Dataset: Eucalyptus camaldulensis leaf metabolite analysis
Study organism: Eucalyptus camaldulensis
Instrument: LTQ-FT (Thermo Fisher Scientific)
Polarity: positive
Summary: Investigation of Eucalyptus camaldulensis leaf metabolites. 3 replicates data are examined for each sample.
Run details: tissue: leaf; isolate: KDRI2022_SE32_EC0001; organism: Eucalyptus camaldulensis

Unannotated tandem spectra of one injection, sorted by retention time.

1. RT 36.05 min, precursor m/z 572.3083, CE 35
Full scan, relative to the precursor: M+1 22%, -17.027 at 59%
335.2064   14 / 336.2083   16 / 391.2321   33 / 392.3123   72
393.3396   10 / 409.1998   26 / 410.3192   66 / 411.4194   26
456.2625   9 / 497.3526   12 / 498.4228   35 / 499.4770   13
510.4324   19 / 528.4308   24 / 543.2562   10 / 553.4175   13
554.3400   100 / 555.2983   24

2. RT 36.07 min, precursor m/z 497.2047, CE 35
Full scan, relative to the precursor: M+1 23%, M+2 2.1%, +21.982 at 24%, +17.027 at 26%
309.0477   14 / 317.2010   41 / 319.3148   16 / 329.1606   31
335.2351   100 / 351.2184   12 / 369.2580   66 / 377.3277   13
419.0688   63 / 423.4902   16 / 435.3713   19 / 437.2262   13
451.2150   11 / 453.2709   79 / 459.2604   18 / 461.2694   30
469.2213   12 / 479.3000   86

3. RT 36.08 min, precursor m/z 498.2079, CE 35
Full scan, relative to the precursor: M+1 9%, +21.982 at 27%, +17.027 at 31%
285.7586   23 / 310.3474   17 / 311.1390   23 / 330.0853   26
335.2420   41 / 336.2749   38 / 351.8693   42 / 359.1198   17
369.1905   34 / 370.2014   81 / 413.9475   40 / 420.3127   45
424.7126   69 / 454.2850   68 / 470.3188   19 / 480.3310   100
484.2415   28 / 489.0534   17

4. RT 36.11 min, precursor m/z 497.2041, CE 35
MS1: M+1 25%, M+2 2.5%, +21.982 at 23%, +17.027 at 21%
309.2701   12 / 317.2878   6 / 329.0698   5 / 335.2914   10
351.2554   23 / 369.1882   100 / 419.1538   7 / 453.2366   26
479.2444   31

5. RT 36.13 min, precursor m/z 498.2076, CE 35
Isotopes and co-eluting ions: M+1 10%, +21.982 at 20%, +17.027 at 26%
309.2419   6 / 310.1139   9 / 318.2070   3 / 336.2684   9
351.2894   11 / 352.2679   25 / 369.1562   51 / 370.2536   100
424.7051   6 / 453.4018   4 / 454.3922   20 / 466.1945   4
480.2387   32

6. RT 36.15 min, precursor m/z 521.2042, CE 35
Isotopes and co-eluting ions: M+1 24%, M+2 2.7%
235.0872   3 / 485.1891   4 / 503.1648   100

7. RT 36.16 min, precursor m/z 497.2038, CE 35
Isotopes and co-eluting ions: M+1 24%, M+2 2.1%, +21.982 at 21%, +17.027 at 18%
309.1398   11 / 351.1945   24 / 369.1777   100 / 453.2920   8
479.2831   21

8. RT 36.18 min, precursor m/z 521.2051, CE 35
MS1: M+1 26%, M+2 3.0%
485.2293   4 / 503.1523   100

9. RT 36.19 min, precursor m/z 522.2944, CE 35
486.2828   7 / 487.0768   4 / 504.1821   100

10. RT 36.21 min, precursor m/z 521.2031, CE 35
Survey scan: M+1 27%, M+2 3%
485.2097   4 / 503.1724   100

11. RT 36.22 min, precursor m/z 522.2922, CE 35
486.1931   5 / 486.9016   5 / 504.1657   100

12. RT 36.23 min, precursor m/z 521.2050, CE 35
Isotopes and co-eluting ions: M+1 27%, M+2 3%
503.1703   100

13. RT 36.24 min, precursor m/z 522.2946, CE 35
486.1995   6 / 486.9910   7 / 504.1545   100

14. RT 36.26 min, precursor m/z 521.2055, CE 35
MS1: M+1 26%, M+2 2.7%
485.1247   4 / 503.2105   100

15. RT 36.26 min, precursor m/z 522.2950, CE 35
486.0607   5 / 486.8161   11 / 504.2023   100

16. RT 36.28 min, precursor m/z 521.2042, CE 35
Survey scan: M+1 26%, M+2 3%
485.1312   4 / 503.1749   100

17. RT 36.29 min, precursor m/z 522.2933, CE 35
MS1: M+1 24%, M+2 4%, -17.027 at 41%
311.0939   5 / 486.7134   18 / 504.1765   100

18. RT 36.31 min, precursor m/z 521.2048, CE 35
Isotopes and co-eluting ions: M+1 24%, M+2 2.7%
485.2349   3 / 503.2348   100

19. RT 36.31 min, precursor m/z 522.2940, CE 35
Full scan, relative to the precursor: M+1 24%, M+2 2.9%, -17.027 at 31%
311.0962   4 / 486.3856   10 / 487.1403   8 / 504.1472   100
505.1671   3

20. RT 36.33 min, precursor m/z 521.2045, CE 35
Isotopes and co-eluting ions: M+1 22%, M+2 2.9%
235.1785   3 / 485.2271   4 / 503.1301   100

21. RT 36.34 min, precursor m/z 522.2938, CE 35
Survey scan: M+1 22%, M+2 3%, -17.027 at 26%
486.2269   6 / 486.9737   6 / 504.1455   100

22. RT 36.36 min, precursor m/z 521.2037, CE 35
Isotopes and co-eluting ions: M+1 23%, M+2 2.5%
235.1976   3 / 369.1008   6 / 485.1586   5 / 503.1404   100

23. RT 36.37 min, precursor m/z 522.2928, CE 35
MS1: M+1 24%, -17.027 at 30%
369.3488   3 / 370.2903   4 / 486.1978   10 / 504.1215   100

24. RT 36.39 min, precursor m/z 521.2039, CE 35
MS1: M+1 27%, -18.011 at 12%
235.1173   4 / 329.2308   3 / 369.2284   15 / 485.1528   5
503.2546   100

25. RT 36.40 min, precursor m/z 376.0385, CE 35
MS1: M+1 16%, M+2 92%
307.9791   100

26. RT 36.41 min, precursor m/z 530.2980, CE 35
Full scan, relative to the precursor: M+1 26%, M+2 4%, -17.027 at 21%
203.1464   4 / 317.1119   4 / 333.1864   3 / 350.3002   4
367.1288   16 / 369.2175   100 / 399.2147   7 / 443.2800   11
468.3172   3 / 512.3631   6 / 513.3375   3

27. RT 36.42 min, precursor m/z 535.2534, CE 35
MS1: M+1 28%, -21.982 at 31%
351.1565   100

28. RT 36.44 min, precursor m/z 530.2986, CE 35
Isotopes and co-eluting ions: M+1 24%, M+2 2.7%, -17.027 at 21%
311.1265   7 / 317.0385   3 / 328.9603   8 / 333.0184   4
347.0038   4 / 349.3182   4 / 350.2883   4 / 351.3796   3
367.1796   17 / 369.1938   100 / 399.2280   8 / 443.2885   24
445.3401   4 / 512.2393   3

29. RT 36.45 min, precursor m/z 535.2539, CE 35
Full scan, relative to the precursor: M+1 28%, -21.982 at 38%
351.1700   100

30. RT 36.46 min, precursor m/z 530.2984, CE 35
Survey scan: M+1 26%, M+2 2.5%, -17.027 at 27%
167.1088   3 / 293.0238   3 / 311.0984   23 / 317.2003   7
328.8685   30 / 333.1518   3 / 367.1673   12 / 369.1743   100
399.2304   15 / 443.2782   29 / 512.1458   4 / 512.9996   10

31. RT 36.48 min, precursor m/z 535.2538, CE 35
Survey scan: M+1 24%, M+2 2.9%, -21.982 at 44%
351.1642   100

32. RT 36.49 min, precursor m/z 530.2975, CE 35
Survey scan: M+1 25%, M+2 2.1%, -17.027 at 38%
167.1290   15 / 293.1375   13 / 311.0539   85 / 317.0734   7
329.0865   100 / 335.3803   3 / 346.9252   18 / 367.2870   10
369.2761   50 / 399.3328   7 / 443.3035   30 / 458.2515   3
468.4092   5 / 493.7976   7 / 494.7222   23 / 512.0582   11
512.8926   24

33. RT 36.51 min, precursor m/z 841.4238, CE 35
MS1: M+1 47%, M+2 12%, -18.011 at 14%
411.1954   13 / 467.3469   13 / 499.3594   18 / 512.1953   14
614.9493   20 / 615.5551   26 / 629.2962   69 / 655.4962   22
661.3682   14 / 665.2010   16 / 678.7726   18 / 679.4005   100
683.1805   15 / 689.2279   38 / 777.3399   16 / 779.3012   30
818.9739   15 / 823.5166   53

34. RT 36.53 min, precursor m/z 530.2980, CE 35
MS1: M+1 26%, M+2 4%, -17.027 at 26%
167.1521   4 / 311.0573   44 / 317.1401   4 / 328.3774   4
329.0483   39 / 333.2396   4 / 346.9377   7 / 351.3602   4
367.1305   39 / 369.1463   100 / 399.3929   11 / 443.3079   23
447.3633   3 / 503.3293   4 / 512.5232   8 / 513.1385   8

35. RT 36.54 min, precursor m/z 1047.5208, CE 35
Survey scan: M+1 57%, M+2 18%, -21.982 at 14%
351.1520   13 / 389.2153   8 / 535.2874   100 / 551.3175   10
564.3329   5 / 607.3427   5 / 717.8209   7 / 719.4872   10
764.5702   8 / 770.7073   6 / 867.9119   5 / 877.2924   5
885.2771   15 / 1003.5035   13 / 1014.4967   5 / 1018.6726   5
1027.7444   6 / 1029.4155   11

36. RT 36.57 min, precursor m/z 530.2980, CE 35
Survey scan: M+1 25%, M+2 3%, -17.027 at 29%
310.9529   5 / 329.0769   8 / 347.1685   4 / 349.2988   4
367.1396   63 / 369.1716   100 / 438.3449   3 / 443.2763   3
512.3387   4

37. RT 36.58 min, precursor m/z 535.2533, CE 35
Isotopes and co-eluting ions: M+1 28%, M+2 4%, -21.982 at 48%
351.1644   100

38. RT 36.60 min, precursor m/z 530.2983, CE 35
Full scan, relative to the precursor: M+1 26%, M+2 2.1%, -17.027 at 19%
349.1746   4 / 367.2662   65 / 369.1696   100 / 468.3149   7
484.3726   3 / 512.3848   6 / 513.3353   3

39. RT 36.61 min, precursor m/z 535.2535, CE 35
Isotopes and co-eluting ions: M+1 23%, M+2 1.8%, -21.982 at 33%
351.1661   100

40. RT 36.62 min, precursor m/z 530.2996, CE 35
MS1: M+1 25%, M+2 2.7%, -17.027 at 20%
349.3144   4 / 351.2271   4 / 367.1331   64 / 369.1523   100
438.3134   3 / 468.2678   9 / 484.4111   4 / 512.3024   12
513.3282   6

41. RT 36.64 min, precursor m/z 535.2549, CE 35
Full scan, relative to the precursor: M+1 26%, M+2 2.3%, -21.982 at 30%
351.1633   100

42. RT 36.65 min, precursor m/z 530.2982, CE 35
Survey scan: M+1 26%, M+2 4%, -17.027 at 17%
261.1462   4 / 349.3670   7 / 350.3107   14 / 353.1226   5
354.1683   6 / 363.7119   3 / 367.1620   88 / 369.1901   100
371.1151   4 / 372.1848   7 / 467.5629   6 / 468.4183   43
484.3246   14 / 494.2496   5 / 512.2292   27 / 513.2836   14
520.8796   3

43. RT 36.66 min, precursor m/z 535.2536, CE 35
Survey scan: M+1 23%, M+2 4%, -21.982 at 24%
351.1561   100

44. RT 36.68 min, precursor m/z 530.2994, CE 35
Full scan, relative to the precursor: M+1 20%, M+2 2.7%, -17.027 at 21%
335.0244   4 / 349.1626   6 / 350.3759   9 / 351.3375   13
367.1216   65 / 369.2144   100 / 398.3090   5 / 399.3734   4
411.3324   3 / 468.3047   11 / 484.1990   5 / 500.4402   6
512.2997   13 / 513.2017   18

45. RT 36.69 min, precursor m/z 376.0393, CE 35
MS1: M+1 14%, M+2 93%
307.9827   100

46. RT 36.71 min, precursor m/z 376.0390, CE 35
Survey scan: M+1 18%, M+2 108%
307.9504   100

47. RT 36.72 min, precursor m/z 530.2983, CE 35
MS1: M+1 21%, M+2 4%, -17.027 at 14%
293.1207   4 / 328.8228   6 / 337.2783   4 / 349.2552   11
350.3733   9 / 351.3527   13 / 367.2430   62 / 369.3055   100
398.4225   6 / 399.4000   12 / 441.1344   6 / 445.3260   24
476.3780   4 / 494.2550   4 / 500.4358   4 / 503.2401   4
512.1309   9 / 513.1783   14

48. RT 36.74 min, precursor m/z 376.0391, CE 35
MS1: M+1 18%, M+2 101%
307.9553   100

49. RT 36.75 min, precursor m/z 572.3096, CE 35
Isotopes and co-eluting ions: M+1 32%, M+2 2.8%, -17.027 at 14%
227.1649   37 / 410.2075   49 / 411.3353   34 / 440.3680   25
441.3939   44 / 498.3614   72 / 501.2308   41 / 510.3723   24
512.3985   31 / 513.5883   23 / 519.1960   28 / 528.1910   43
536.8082   54 / 537.4138   31 / 542.4970   41 / 543.3347   28
554.2966   100 / 555.3722   39

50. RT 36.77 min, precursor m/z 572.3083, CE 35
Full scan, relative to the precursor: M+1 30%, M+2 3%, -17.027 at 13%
227.1458   15 / 349.2468   21 / 362.9261   14 / 408.3199   13
409.2447   15 / 410.3124   36 / 411.2146   43 / 441.2780   28
494.0381   20 / 498.3889   47 / 501.1262   14 / 510.3448   23
514.3483   23 / 519.2093   24 / 536.3433   32 / 537.2145   17
543.0057   15 / 554.2696   100

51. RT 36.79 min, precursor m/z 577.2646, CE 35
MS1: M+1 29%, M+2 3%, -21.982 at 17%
249.2437   4 / 351.1855   3 / 393.2123   5 / 411.2606   6
559.2603   100 / 560.3065   13

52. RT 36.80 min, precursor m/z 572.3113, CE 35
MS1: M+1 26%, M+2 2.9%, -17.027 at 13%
227.1116   61 / 365.2255   20 / 409.2245   29 / 410.2860   33
411.3335   32 / 440.1959   19 / 441.1831   19 / 498.4322   56
501.2886   30 / 512.3430   19 / 513.5253   20 / 514.4412   100
519.2181   27 / 528.4373   44 / 536.1414   30 / 536.8431   56
542.5878   37 / 554.3775   82

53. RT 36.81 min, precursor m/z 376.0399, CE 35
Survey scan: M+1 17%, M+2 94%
307.9560   100

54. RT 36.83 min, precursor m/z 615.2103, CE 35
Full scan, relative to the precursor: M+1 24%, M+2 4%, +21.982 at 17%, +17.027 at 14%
287.1534   61 / 311.1180   21 / 329.1362   41 / 363.3702   10
369.1630   5 / 385.3311   4 / 395.2173   13 / 407.1645   10
409.2507   12 / 411.2213   4 / 437.1283   7 / 453.2217   9
455.2464   27 / 463.1880   4 / 471.2172   7 / 571.0984   11
579.1722   33 / 597.1035   100

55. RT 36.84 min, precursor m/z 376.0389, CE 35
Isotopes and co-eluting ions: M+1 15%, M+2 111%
307.9890   100

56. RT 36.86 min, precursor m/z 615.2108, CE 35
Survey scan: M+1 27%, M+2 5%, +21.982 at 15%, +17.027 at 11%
287.1147   82 / 311.0911   33 / 329.1482   43 / 395.1923   11
407.1697   3 / 437.2699   7 / 455.2812   16 / 579.1013   27
597.0977   100

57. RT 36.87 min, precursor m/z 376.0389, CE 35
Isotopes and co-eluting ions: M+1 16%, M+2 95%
307.9614   100

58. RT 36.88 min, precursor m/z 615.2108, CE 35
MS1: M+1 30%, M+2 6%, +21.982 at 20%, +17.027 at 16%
287.1457   66 / 311.1691   28 / 329.2176   26 / 369.1068   8
395.1525   11 / 437.1689   15 / 455.2082   39 / 571.3685   4
579.1182   29 / 597.1344   100

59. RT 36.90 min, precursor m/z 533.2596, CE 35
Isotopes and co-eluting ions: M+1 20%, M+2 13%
335.1139   4 / 401.2393   3 / 445.2044   100

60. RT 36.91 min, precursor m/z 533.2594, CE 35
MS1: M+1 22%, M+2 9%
335.1688   4 / 401.3264   3 / 445.2016   100

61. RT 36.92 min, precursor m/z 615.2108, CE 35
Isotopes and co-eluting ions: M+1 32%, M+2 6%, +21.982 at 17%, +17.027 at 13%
287.1254   73 / 293.0664   4 / 311.1959   25 / 329.1791   36
369.3038   13 / 377.1633   5 / 395.1550   14 / 413.2341   4
437.1812   20 / 455.1591   48 / 535.3610   3 / 543.2380   4
569.4113   4 / 571.3345   4 / 579.1946   33 / 597.1975   100

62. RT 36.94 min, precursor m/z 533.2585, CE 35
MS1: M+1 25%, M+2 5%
335.1356   5 / 401.2766   3 / 445.2373   100

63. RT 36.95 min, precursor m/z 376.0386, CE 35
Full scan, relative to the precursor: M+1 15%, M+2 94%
307.9925   100

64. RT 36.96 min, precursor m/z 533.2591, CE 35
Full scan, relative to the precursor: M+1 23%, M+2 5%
335.1570   5 / 401.3264   5 / 445.2209   100

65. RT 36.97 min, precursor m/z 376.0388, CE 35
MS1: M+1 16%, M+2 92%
307.9906   100

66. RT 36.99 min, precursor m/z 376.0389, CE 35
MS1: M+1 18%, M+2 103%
307.9604   100

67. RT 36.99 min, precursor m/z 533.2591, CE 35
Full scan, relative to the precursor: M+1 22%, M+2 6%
317.1841   3 / 335.0954   6 / 401.2695   6 / 445.2195   100

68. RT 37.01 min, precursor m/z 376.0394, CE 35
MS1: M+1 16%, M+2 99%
307.9991   100

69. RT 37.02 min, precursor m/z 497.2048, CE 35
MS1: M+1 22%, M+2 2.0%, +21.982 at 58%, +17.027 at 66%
249.1326   5 / 309.2153   6 / 351.1781   53 / 369.1864   100
461.2160   8 / 479.2278   81

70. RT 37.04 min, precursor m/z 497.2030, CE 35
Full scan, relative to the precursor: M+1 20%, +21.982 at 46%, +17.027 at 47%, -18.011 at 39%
249.2335   6 / 309.2308   8 / 333.1814   3 / 351.2516   53
369.1913   100 / 461.3116   10 / 479.2216   75

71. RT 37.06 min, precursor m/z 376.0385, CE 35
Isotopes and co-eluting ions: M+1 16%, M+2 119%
307.9548   100

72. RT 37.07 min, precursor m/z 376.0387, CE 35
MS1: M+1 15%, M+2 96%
307.9741   100

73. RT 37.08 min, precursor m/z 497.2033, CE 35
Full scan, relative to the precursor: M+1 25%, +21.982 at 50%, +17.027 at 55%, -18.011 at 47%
249.2183   6 / 309.2005   8 / 335.2943   4 / 351.1507   60
369.1931   100 / 425.2198   5 / 461.3191   16 / 479.2201   86

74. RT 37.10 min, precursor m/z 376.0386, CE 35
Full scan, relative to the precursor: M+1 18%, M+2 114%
307.9935   100
